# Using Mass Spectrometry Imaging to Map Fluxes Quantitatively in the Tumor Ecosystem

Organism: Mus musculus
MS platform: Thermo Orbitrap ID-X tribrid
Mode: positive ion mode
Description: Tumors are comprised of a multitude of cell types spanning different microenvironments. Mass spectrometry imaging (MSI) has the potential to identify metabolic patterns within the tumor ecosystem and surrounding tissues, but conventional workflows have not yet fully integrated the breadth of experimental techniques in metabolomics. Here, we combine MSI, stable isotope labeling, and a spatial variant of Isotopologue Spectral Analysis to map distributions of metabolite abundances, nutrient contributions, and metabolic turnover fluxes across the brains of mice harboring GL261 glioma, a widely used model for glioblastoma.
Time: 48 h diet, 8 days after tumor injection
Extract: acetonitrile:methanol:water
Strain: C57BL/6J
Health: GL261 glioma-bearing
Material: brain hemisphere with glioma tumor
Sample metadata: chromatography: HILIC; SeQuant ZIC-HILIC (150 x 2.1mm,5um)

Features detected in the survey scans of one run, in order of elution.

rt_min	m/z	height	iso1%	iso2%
12.33	190.107	1.1e4	-	-
12.33	104.037	7.6e3	-	-
12.33	95.060	4.9e3	-	-
12.33	102.055	4.1e3	-	-
12.33	113.071	3.7e3	-	-
12.33	194.117	2.8e3	-	-
12.33	183.101	2.5e3	-	-
12.33	312.104	2.2e3	-	-
12.33	156.102	2.0e3	-	-
12.36	74.096	6.3e4	-	-
12.36	80.049	9.4e3	-	-
12.36	157.028	6.7e3	-	-
12.36	139.123	6.6e3	-	-
12.36	139.018	4.8e3	-	-
12.36	125.071	4.4e3	-	-
12.36	84.044	3.7e3	-	-
12.36	151.096	3.7e3	-	-
12.36	329.182	2.5e3	-	-
12.39	90.091	1.6e4	-	-
12.39	332.331	1.1e4	-	-
12.39	141.051	9.2e3	-	-
12.39	116.071	6.6e3	-	-
12.39	168.069	6.2e3	-	-
12.39	118.065	4.2e3	-	-
12.39	97.991	4.1e3	-	-
12.39	184.073	3.8e3	-	-
12.39	434.847	2.9e3	-	-
12.39	115.070	2.2e3	-	-
12.39	106.086	1.9e3	-	-
12.43	105.045	6.8e3	-	-
12.43	86.060	5.1e3	-	-
12.43	214.099	4.2e3	-	-
12.43	130.086	3.8e3	-	-
12.43	355.954	3.2e3	-	-
12.43	374.897	1.5e3	-	-
12.46	130.159	1.3e4	-	-
12.46	83.060	7.1e3	-	-
12.46	103.956	6.8e3	-	-
12.46	173.081	5.5e3	-	-
12.46	154.086	3.8e3	-	-
12.46	130.966	3.4e3	-	-
12.46	215.094	2.6e3	-	-
12.46	97.065	2.3e3	-	-
12.46	193.143	1.5e3	-	-
12.46	106.052	1.4e3	-	-
12.49	79.042	3.2e4	-	-
12.49	72.081	7.8e3	-	-
12.49	552.857	7.8e3	-	-
12.49	105.055	5.1e3	-	-
12.49	99.055	4.8e3	-	-
12.49	184.073	4.2e3	-	-
12.49	476.840	4.2e3	-	-
12.49	116.143	3.9e3	-	-
12.49	93.045	3.5e3	-	-
12.49	110.071	3.3e3	-	-
12.49	222.029	2.8e3	-	-
12.49	120.081	2.6e3	-	-
12.49	105.070	2.4e3	-	-
12.49	180.102	2.2e3	-	-
12.49	295.937	2.0e3	-	-
12.49	240.968	1.6e3	-	-
12.52	112.051	1.4e4	-	-
12.52	121.086	1.1e4	-	-
12.52	114.091	9.7e3	-	-
12.52	86.096	5.6e3	-	-
12.52	195.123	5.0e3	-	-
12.52	203.139	4.9e3	-	-
12.52	236.934	4.4e3	-	-
12.52	188.070	4.3e3	-	-
12.52	118.086	4.3e3	-	-
12.52	149.023	3.7e3	-	-
12.52	111.055	3.5e3	-	-
12.52	148.060	3.3e3	-	-
12.52	196.080	2.9e3	-	-
12.52	257.149	1.8e3	-	-
12.52	277.128	1.7e3	-	-
12.56	239.139	3.6e4	-	-
12.56	98.984	3.1e4	-	-
12.56	100.076	7.2e3	-	-
12.56	89.060	5.4e3	-	-
12.56	273.955	5.1e3	-	-
12.56	123.080	5.0e3	-	-
12.56	115.087	4.9e3	-	-
12.56	159.061	4.7e3	-	-
12.56	163.133	4.2e3	-	-
12.56	91.054	3.8e3	-	-
12.56	100.112	3.3e3	-	-
12.56	128.953	2.9e3	-	-
12.56	252.144	2.5e3	-	-
12.56	244.190	2.5e3	-	-
12.56	228.123	2.1e3	-	-
12.59	146.980	6.1e4	-	-
12.59	81.045	3.4e4	-	-
12.59	236.950	9.0e3	-	-
12.59	191.091	8.2e3	-	-
12.59	123.040	6.7e3	-	-
12.59	116.002	5.1e3	-	-
12.59	166.086	3.4e3	-	-
12.59	200.128	3.3e3	-	-
12.59	125.107	3.2e3	-	-
12.59	435.930	3.1e3	-	-
12.59	127.050	2.9e3	-	-
12.59	169.086	2.9e3	-	-
12.59	259.117	2.9e3	-	-
12.59	146.081	2.8e3	-	-
12.59	196.133	2.6e3	-	-
12.59	320.894	2.0e3	-	-
12.59	158.081	2.0e3	-	-
12.59	588.826	1.9e3	-	-
12.59	161.096	1.8e3	-	-
12.62	122.096	7.5e4	-	-
12.62	214.091	2.4e4	-	-
12.62	141.051	8.5e3	-	-
12.62	88.076	7.5e3	-	-
12.62	158.154	6.7e3	-	-
12.62	74.060	4.2e3	-	-
12.62	144.065	3.5e3	-	-
12.62	182.118	1.6e3	-	-
12.65	194.085	4.3e4	10	-
12.65	79.042	3.1e4	-	-
12.65	104.071	2.3e4	-	-
12.65	121.086	9.7e3	-	-
12.65	132.102	8.8e3	-	-
12.65	86.060	6.4e3	-	-
12.65	103.075	6.0e3	-	-
12.65	89.060	5.8e3	-	-
12.65	276.196	4.8e3	-	-
12.65	172.116	4.6e3	-	-
12.65	126.055	4.6e3	-	-
12.65	154.086	4.3e3	-	-
12.65	155.070	4.1e3	-	-
12.65	163.133	4.0e3	-	-
12.65	152.082	3.0e3	-	-
12.65	97.076	2.9e3	-	-
12.65	614.807	2.9e3	-	-
12.65	516.833	2.5e3	-	-
12.65	189.087	1.8e3	-	-
12.65	276.989	1.7e3	-	-
12.65	212.128	1.7e3	-	-
12.65	261.949	1.6e3	-	-
12.69	235.966	1.4e4	-	-
12.69	103.956	7.1e3	-	-
12.69	72.081	6.5e3	-	-
12.69	206.154	4.6e3	-	-
12.69	374.895	3.5e3	-	-
12.69	142.086	3.2e3	-	-
12.69	96.081	2.7e3	-	-
12.69	129.102	2.7e3	-	-
12.69	365.207	2.6e3	-	-
12.69	152.107	2.2e3	-	-
12.69	193.143	2.1e3	-	-
12.69	294.154	2.0e3	-	-
12.69	434.871	2.0e3	-	-
12.69	612.782	1.9e3	-	-
12.69	138.055	1.8e3	-	-
12.69	308.091	1.8e3	-	-
12.69	262.144	1.7e3	-	-
12.69	98.071	1.5e3	-	-
12.72	90.091	2.3e4	-	-
12.72	352.928	2.3e4	-	-
12.72	236.934	5.5e3	-	-
12.72	277.972	3.9e3	-	-
12.72	239.135	3.4e3	-	-
12.72	332.331	2.3e3	-	-
12.72	203.082	1.9e3	-	-
12.75	213.098	4.4e4	-	-
12.75	277.977	4.4e4	-	-
12.75	376.893	1.5e4	-	-
12.75	259.966	1.4e4	-	-
12.75	130.159	1.4e4	-	-
12.75	190.107	1.4e4	-	-
12.75	398.875	1.1e4	-	-
12.75	393.920	6.9e3	-	-
12.75	88.076	6.6e3	-	-
12.75	104.037	6.4e3	-	-
12.75	123.100	6.3e3	-	-
12.75	111.055	6.1e3	-	-
12.75	132.102	5.8e3	-	-
12.75	113.071	5.4e3	-	-
12.75	113.107	5.3e3	-	-
12.75	220.932	5.3e3	-	-
12.75	170.118	4.9e3	-	-
12.75	172.116	4.8e3	-	-
12.75	105.055	4.7e3	-	-
12.75	199.180	4.6e3	-	-
12.75	412.864	4.3e3	-	-
12.75	656.775	4.2e3	-	-
12.75	126.066	3.5e3	-	-
12.75	296.917	3.4e3	-	-
12.75	118.086	3.1e3	-	-
12.75	594.832	3.1e3	-	-
12.75	427.378	3.0e3	-	-
12.75	284.197	2.9e3	-	-
12.75	400.244	2.8e3	-	-
12.75	120.024	2.3e3	-	-
12.75	454.870	2.2e3	-	-
12.75	313.176	2.2e3	-	-
12.75	197.117	2.1e3	-	-
12.75	115.050	2.0e3	-	-
12.75	454.829	1.9e3	-	-
12.75	278.907	1.8e3	-	-
12.78	87.044	1.6e4	-	-
12.78	396.887	1.0e4	-	-
12.78	114.091	9.3e3	-	-
12.78	574.839	5.7e3	-	-
12.78	173.081	5.3e3	-	-
12.78	130.966	5.0e3	-	-
12.78	130.050	4.3e3	-	-
12.78	99.055	4.2e3	-	-
12.78	130.086	4.0e3	-	-
12.78	69.033	3.4e3	-	-
12.78	134.012	3.3e3	-	-
12.78	124.076	3.0e3	-	-
12.78	476.852	2.8e3	-	-
12.78	126.091	2.8e3	-	-
12.78	84.081	2.8e3	-	-
12.78	100.112	2.5e3	-	-
12.78	186.076	2.5e3	-	-
12.78	213.092	2.3e3	-	-
12.78	214.144	2.2e3	-	-
12.78	137.071	2.0e3	-	-
12.78	456.909	1.8e3	-	-
12.78	115.070	1.8e3	-	-
12.78	204.087	1.6e3	-	-
12.78	109.101	1.6e3	-	-
12.82	100.076	8.3e3	-	-
12.82	158.154	7.1e3	-	-
12.82	139.123	5.4e3	-	-
12.82	118.065	4.5e3	-	-
12.82	93.040	4.5e3	-	-
12.82	97.065	2.3e3	-	-
12.85	212.092	6.3e4	-	-
12.85	276.930	2.2e4	-	-
12.85	123.080	5.6e3	-	-
12.85	116.002	4.3e3	-	-
12.85	151.096	3.5e3	-	-
12.85	144.066	3.5e3	-	-
12.85	200.957	2.9e3	-	-
12.85	161.050	2.5e3	-	-
12.85	277.926	2.3e3	-	-
12.88	220.931	7.5e3	-	-
12.88	226.180	6.9e3	-	-
12.88	116.071	5.8e3	-	-
12.88	90.055	3.0e3	-	-
12.88	190.067	2.4e3	-	-
12.88	397.902	1.7e3	-	-
12.91	596.809	1.3e4	-	-
12.91	235.913	5.9e3	-	-
12.91	103.075	5.8e3	-	-
12.91	105.954	4.4e3	-	-
12.91	86.096	3.8e3	-	-
12.91	93.040	3.5e3	-	-
12.91	137.046	3.4e3	-	-
12.91	596.820	3.1e3	-	-
12.91	74.060	3.0e3	-	-
12.91	105.070	2.8e3	-	-
12.91	98.060	2.8e3	-	-
12.91	290.269	2.6e3	-	-
12.91	141.066	2.6e3	-	-
12.91	75.055	2.5e3	-	-
12.91	103.131	2.4e3	-	-
12.91	456.837	2.3e3	-	-
12.91	150.077	2.2e3	-	-
12.91	202.177	2.1e3	-	-
12.91	146.081	2.1e3	-	-
12.91	172.097	1.9e3	-	-
12.95	74.096	6.9e4	-	-
12.95	121.966	4.8e4	-	-
12.95	572.863	2.3e4	-	-
12.95	438.855	1.8e4	-	-
12.95	258.920	1.4e4	-	-
12.95	103.956	9.9e3	-	-
12.95	770.809	6.5e3	-	-
12.95	125.071	4.3e3	-	-
12.95	116.143	4.3e3	-	-
12.95	794.754	3.7e3	-	-
12.95	538.815	3.5e3	-	-
12.95	91.054	3.4e3	-	-
12.95	154.123	3.1e3	-	-
12.95	127.087	3.1e3	-	-
12.95	816.737	2.7e3	-	-
12.95	111.080	2.5e3	-	-
12.95	640.771	2.5e3	-	-
12.95	156.102	2.3e3	-	-
12.95	124.087	1.6e3	-	-
12.98	396.899	6.7e4	-	-
12.98	198.950	3.1e4	10	-
12.98	594.845	1.9e4	-	-
12.98	280.902	1.4e4	-	-
12.98	298.912	1.1e4	-	-
12.98	302.884	8.4e3	-	-
12.98	460.837	7.8e3	-	-
12.98	100.076	6.4e3	-	-
12.98	420.857	6.2e3	-	-
12.98	123.080	5.9e3	-	-
12.98	418.869	5.6e3	-	-
12.98	478.848	5.6e3	-	-
12.98	123.100	5.2e3	-	-
12.98	279.960	4.6e3	-	-
12.98	171.149	4.4e3	-	-
12.98	164.067	4.1e3	-	-
12.98	792.791	4.0e3	-	-
12.98	126.055	4.0e3	-	-
12.98	680.765	3.9e3	-	-
12.98	179.061	3.8e3	-	-
12.98	155.070	3.8e3	-	-
12.98	93.045	3.4e3	-	-
12.98	198.124	3.3e3	-	-
12.98	702.747	3.3e3	-	-
12.98	280.873	3.2e3	-	-
12.98	434.855	2.9e3	-	-
12.98	200.128	2.5e3	-	-
12.98	196.133	1.9e3	-	-
12.98	95.085	1.7e3	-	-
13.01	418.881	5.1e4	-	-
13.01	440.863	3.8e4	-	-
13.01	81.045	2.8e4	-	-
13.01	128.952	1.9e4	-	-
13.01	616.827	1.5e4	-	-
13.01	638.809	1.2e4	-	-
13.01	320.894	8.1e3	-	-
13.01	177.975	7.9e3	-	-
13.01	500.830	7.6e3	-	-
13.01	540.823	6.6e3	-	-
13.01	342.876	6.4e3	-	-
13.01	105.045	5.6e3	-	-
13.01	264.894	5.5e3	-	-
13.01	324.866	5.0e3	-	-
13.01	113.071	4.4e3	-	-
13.01	86.096	4.1e3	-	-
13.01	814.774	3.3e3	-	-
13.01	258.891	3.0e3	-	-
13.01	99.066	2.6e3	-	-
13.01	252.144	2.5e3	-	-
13.01	260.915	2.5e3	-	-
13.01	228.196	2.1e3	-	-
13.01	196.080	1.8e3	-	-
13.04	462.845	3.0e4	-	-
13.04	80.049	9.3e3	-	-
13.04	660.791	7.9e3	-	-
13.04	682.773	7.5e3	-	-
13.04	364.858	4.3e3	-	-
13.04	382.869	4.3e3	-	-
13.04	322.889	3.3e3	-	-
13.04	153.091	1.8e3	-	-
13.08	122.096	8.1e4	-	-
13.08	484.827	1.8e4	-	-
13.08	122.095	1.4e4	-	-
13.08	568.809	7.7e3	-	-
13.08	88.076	7.2e3	-	-
13.08	130.966	5.6e3	-	-
13.08	202.921	4.1e3	-	-
13.08	546.827	3.3e3	-	-
13.08	116.143	3.1e3	-	-
13.11	168.946	6.6e4	-	-
13.11	74.096	6.6e4	-	-
13.11	220.932	2.8e4	-	-
13.11	392.845	2.6e4	-	-
13.11	370.863	2.0e4	-	-
13.11	454.846	1.6e4	-	-
13.11	622.811	1.0e4	-	-
13.11	706.793	9.2e3	-	-
13.11	168.944	8.9e3	-	-
13.11	234.073	7.6e3	-	-
13.11	590.791	7.5e3	-	-
13.11	72.081	7.5e3	-	-
13.11	666.775	7.3e3	-	-
13.11	233.915	6.4e3	-	-
13.11	86.060	6.0e3	-	-
13.11	89.060	5.9e3	-	-
13.11	116.071	5.2e3	-	-
13.11	282.909	4.6e3	-	-
13.11	600.829	4.6e3	-	-
13.11	582.792	4.2e3	-	-
13.11	736.774	4.0e3	-	-
13.11	410.856	4.0e3	-	-
13.11	222.149	4.0e3	-	-
13.11	132.965	3.6e3	-	-
13.11	125.107	3.3e3	-	-
13.11	758.755	3.1e3	-	-
13.11	364.870	2.2e3	-	-
13.11	560.797	2.2e3	-	-
13.11	168.068	1.5e3	-	-
13.14	476.828	1.3e4	-	-
13.14	538.828	1.3e4	-	-
13.14	560.810	1.1e4	-	-
13.14	644.793	1.1e4	-	-
13.14	131.118	7.9e3	-	-
13.14	516.846	7.1e3	-	-
13.14	684.811	6.7e3	-	-
13.14	348.881	5.6e3	-	-
13.14	193.095	5.6e3	-	-
13.14	277.089	4.5e3	-	-
13.14	576.819	4.5e3	-	-
13.14	281.948	4.4e3	-	-
13.14	728.775	4.3e3	-	-
13.14	607.820	3.7e3	-	-
13.14	545.820	3.2e3	-	-
13.14	691.802	3.2e3	-	-
13.14	494.838	3.1e3	-	-
